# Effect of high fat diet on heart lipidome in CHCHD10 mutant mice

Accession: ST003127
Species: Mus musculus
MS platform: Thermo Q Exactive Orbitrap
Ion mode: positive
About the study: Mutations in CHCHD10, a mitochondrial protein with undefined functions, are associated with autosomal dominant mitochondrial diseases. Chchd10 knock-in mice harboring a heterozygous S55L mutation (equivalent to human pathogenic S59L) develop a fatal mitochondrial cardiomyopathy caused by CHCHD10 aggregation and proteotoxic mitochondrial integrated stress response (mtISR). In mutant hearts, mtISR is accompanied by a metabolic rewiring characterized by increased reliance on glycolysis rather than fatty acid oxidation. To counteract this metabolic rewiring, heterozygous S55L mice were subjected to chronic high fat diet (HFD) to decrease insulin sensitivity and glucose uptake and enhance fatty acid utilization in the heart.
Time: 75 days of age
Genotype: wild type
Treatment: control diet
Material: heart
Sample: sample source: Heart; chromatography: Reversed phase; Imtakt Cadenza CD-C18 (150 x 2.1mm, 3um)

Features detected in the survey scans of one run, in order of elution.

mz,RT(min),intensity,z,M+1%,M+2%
893.7926,25.15,5.0e5,1,59,-
996.8926,25.15,3.2e5,1,77,-
1028.9563,25.15,3.1e5,1,72,39
570.4579,25.15,2.5e5,-,-,-
415.2116,25.15,2.4e5,-,-,-
836.8059,25.17,3.7e6,1,58,18
990.8849,25.17,3.4e6,1,72,-
984.8938,25.17,3.0e6,1,69,-
963.8326,25.17,9.6e5,-,-,-
1016.8998,25.17,8.5e5,1,75,-
841.7614,25.17,7.4e5,1,51,18
995.8385,25.17,3.9e5,1,87,-
1042.9732,25.17,3.9e5,1,77,-
591.5714,25.17,3.1e5,1,53,-
989.8483,25.17,3.0e5,-,-,-
501.4090,25.17,2.9e5,-,-,-
920.9003,25.17,2.6e5,-,-,-
918.8859,25.17,2.5e5,1,69,-
819.7782,25.17,2.5e5,1,56,-
937.8170,25.19,1.8e6,-,-,-
810.7908,25.19,6.2e5,1,70,22
537.5224,25.19,5.7e5,1,43,-
1002.9409,25.19,5.5e5,1,60,29
660.9531,25.19,4.3e5,-,-,-
976.9253,25.21,8.3e5,1,64,23
1016.9575,25.21,7.8e5,1,64,27
953.7923,25.21,3.7e5,1,57,-
664.9463,25.21,3.3e5,1,42,-
565.5532,25.21,2.9e5,1,36,-
680.4807,25.21,2.4e5,1,52,-
911.8024,25.23,3.0e6,1,56,18
990.9411,25.23,1.3e6,1,62,19
969.8232,25.23,7.0e5,1,78,-
737.0582,25.23,6.6e5,1,56,40
632.5287,25.23,5.3e5,1,44,-
927.7769,25.23,4.9e5,1,69,31
607.5660,25.23,3.0e5,1,56,-
1121.9984,25.23,2.3e5,-,-,-
940.8677,25.25,1.9e6,-,-,-
885.7874,25.25,1.1e6,1,67,19
943.8082,25.25,3.8e5,1,82,-
914.8527,25.27,1.5e6,1,62,-
662.9484,25.27,9.1e5,-,-,-
529.4406,25.27,3.1e5,1,42,-
919.8079,25.27,2.7e5,1,44,-
1127.0615,25.29,1.7e6,1,93,44
1010.9089,25.29,1.1e6,1,70,-
1036.9231,25.29,6.7e5,1,64,-
966.8819,25.31,2.2e6,1,70,-
736.0623,25.31,3.3e5,-,-,-
971.8374,25.31,3.2e5,1,67,-
946.8782,25.33,1.5e6,1,72,-
945.8225,25.33,2.9e5,1,59,-
806.5692,25.35,1.6e6,1,49,30
920.8635,25.35,1.4e6,1,62,-
941.8720,25.35,1.2e6,-,-,-
972.8944,25.35,9.3e5,1,70,-
782.5703,25.35,5.8e5,-,-,-
675.6780,25.37,2.1e6,1,46,12
680.6333,25.37,9.7e5,1,52,13
1026.9954,25.37,7.0e5,1,68,31
942.8844,25.40,1.7e6,1,66,-
668.6344,25.40,5.5e5,1,54,-
673.5897,25.40,3.4e5,1,48,-
947.8393,25.40,2.6e5,1,53,-
386.3779,25.40,2.3e5,-,-,-
832.8112,25.42,2.4e5,-,-,-
986.9107,25.44,2.8e6,1,68,29
916.8693,25.44,2.6e6,1,64,21
1012.9227,25.44,5.9e5,1,75,-
991.8664,25.44,3.1e5,-,-,-
864.8380,25.46,2.8e6,1,63,19
890.8537,25.46,2.5e6,1,67,21
1018.9174,25.46,1.3e6,1,70,-
591.5714,25.46,7.2e5,1,43,-
869.7934,25.46,7.0e5,1,57,18
895.8090,25.46,4.8e5,1,65,20
921.8244,25.46,4.6e5,1,55,18
619.6027,25.46,2.6e5,-,-,-
617.5870,25.46,2.4e5,1,41,-
960.8952,25.48,4.3e6,1,70,27
965.8498,25.48,4.7e5,-,-,-
593.5866,25.48,2.4e5,1,46,-
806.5694,25.50,2.3e6,1,52,-
834.6008,25.50,2.1e6,1,54,29
992.9028,25.50,2.0e6,1,69,-
810.6009,25.50,1.7e6,1,49,18
760.5850,25.50,9.7e5,1,47,16
838.8226,25.50,8.8e5,1,59,19
782.5700,25.50,8.2e5,1,51,-
786.6008,25.50,6.2e5,1,44,-
793.5576,25.50,6.2e5,-,-,-
565.5547,25.50,5.7e5,1,41,-
758.5701,25.50,3.7e5,-,-,-
997.8552,25.50,3.2e5,1,68,-
832.5841,25.50,3.0e5,1,46,-
748.5278,25.50,2.9e5,-,-,-
790.5374,25.50,2.8e5,1,57,-
764.5230,25.50,2.6e5,-,-,-
843.7777,25.50,2.6e5,1,66,-
934.8797,25.52,3.3e6,1,67,26
939.8337,25.52,4.1e5,1,43,-
1020.9309,25.54,5.5e5,1,57,-
909.8677,25.56,1.4e6,1,35,11
968.9001,25.56,1.3e6,1,66,-
994.9145,25.56,9.7e5,1,65,-
913.8193,25.56,2.5e5,1,62,-
806.5698,25.60,1.3e6,1,54,-
922.8797,25.60,6.9e5,1,70,28
1038.9400,25.60,3.7e5,1,77,-
1000.9268,25.60,2.9e5,1,83,-
974.9100,25.62,7.5e5,1,67,-
515.4256,25.62,3.7e5,-,-,-
1178.0996,25.64,2.3e5,1,99,37
948.8951,25.66,8.2e5,1,66,-
645.6184,25.68,3.6e5,1,43,-
860.8436,25.68,2.4e5,1,55,-
371.1628,25.68,2.3e5,-,-,-
970.9160,25.70,1.1e6,1,72,25
918.8854,25.74,2.6e6,1,70,24
944.9009,25.74,1.7e6,1,70,24
1014.9411,25.74,5.7e5,1,74,-
923.8402,25.74,5.5e5,1,63,21
949.8558,25.74,3.5e5,1,61,23
834.8278,25.74,2.4e5,1,60,-
619.6028,25.77,6.0e5,1,44,15
892.8699,25.79,2.1e6,1,65,23
988.9265,25.79,1.6e6,1,66,28
897.8249,25.79,5.0e5,1,63,19
593.5872,25.81,4.2e5,1,47,-
1022.9473,25.81,3.0e5,1,68,-
962.9112,25.83,1.2e6,1,69,-
866.8548,25.83,6.3e5,1,60,19
937.8996,25.85,5.4e5,1,42,15
996.9320,25.87,4.8e5,1,73,-
950.9121,25.93,5.4e5,1,64,24
1002.9423,25.93,2.7e5,1,70,-
976.9267,25.97,3.5e5,1,70,-
972.9332,26.02,7.6e5,1,73,27
946.9175,26.06,1.4e6,1,69,23
951.8724,26.06,3.0e5,1,66,28
647.6346,26.08,3.1e5,1,51,-
920.9018,26.10,1.1e6,1,68,22
1016.9572,26.10,3.8e5,1,76,32
925.8564,26.12,3.0e5,1,68,-
990.9422,26.14,4.0e5,1,71,-
894.8864,26.16,3.0e5,1,68,23
965.9312,26.18,2.5e5,1,39,-
357.1470,26.18,2.2e5,-,-,-
806.5703,26.21,4.9e5,1,49,-
834.6013,26.35,2.3e6,1,51,26
806.5703,26.35,2.3e6,1,52,-
810.6014,26.35,1.8e6,1,48,17
792.5549,26.35,1.2e6,1,52,22
760.5858,26.35,1.1e6,1,48,-
782.5709,26.35,8.4e5,1,51,-
786.6016,26.35,6.8e5,1,51,-
788.6169,26.35,6.4e5,1,45,-
758.5707,26.35,4.2e5,-,-,-
768.5557,26.35,3.9e5,1,43,-
832.5847,26.35,2.9e5,-,-,-
790.5377,26.35,2.9e5,-,-,-
748.5283,26.35,2.9e5,-,-,-
764.5243,26.35,2.6e5,-,-,-
734.5711,26.35,2.5e5,-,-,-
776.5591,26.35,2.3e5,1,46,-
890.8912,26.39,2.7e5,1,64,23
974.9493,26.42,3.1e5,1,72,25
948.9335,26.48,3.0e5,1,67,19
834.6007,26.90,1.3e6,1,53,28
806.5693,26.90,1.3e6,1,50,30
810.6007,26.90,1.1e6,1,52,16
792.5542,26.90,7.1e5,1,54,24
760.5849,26.90,6.8e5,1,46,-
782.5701,26.90,5.1e5,1,47,-
786.6007,26.90,3.9e5,1,60,-
788.6160,26.90,3.8e5,1,51,-
758.5700,26.90,2.4e5,-,-,-
784.5838,26.90,2.2e5,-,-,-
834.6013,27.02,1.1e6,1,52,28
806.5701,27.02,9.9e5,1,49,-
810.6016,27.02,8.6e5,1,47,-
792.5548,27.02,5.8e5,1,50,-
760.5858,27.02,5.4e5,1,53,-
782.5716,27.02,3.8e5,-,-,-
788.6167,27.02,3.5e5,1,44,-
786.6020,27.02,3.3e5,1,50,-
758.5710,27.02,2.1e5,-,-,-
834.6015,27.13,9.0e5,1,54,29
806.5704,27.13,7.5e5,1,53,-
810.6016,27.13,6.8e5,1,50,-
760.5858,27.13,4.8e5,1,51,-
782.5720,27.13,3.1e5,1,56,-
806.5707,27.21,3.3e5,-,-,-
553.3907,27.38,4.8e5,1,32,-
365.1061,27.38,3.4e5,1,13,-
834.6013,27.40,3.0e6,1,53,25
806.5705,27.40,2.6e6,1,53,-
810.6016,27.40,1.9e6,1,47,19
760.5862,27.40,1.1e6,1,46,18
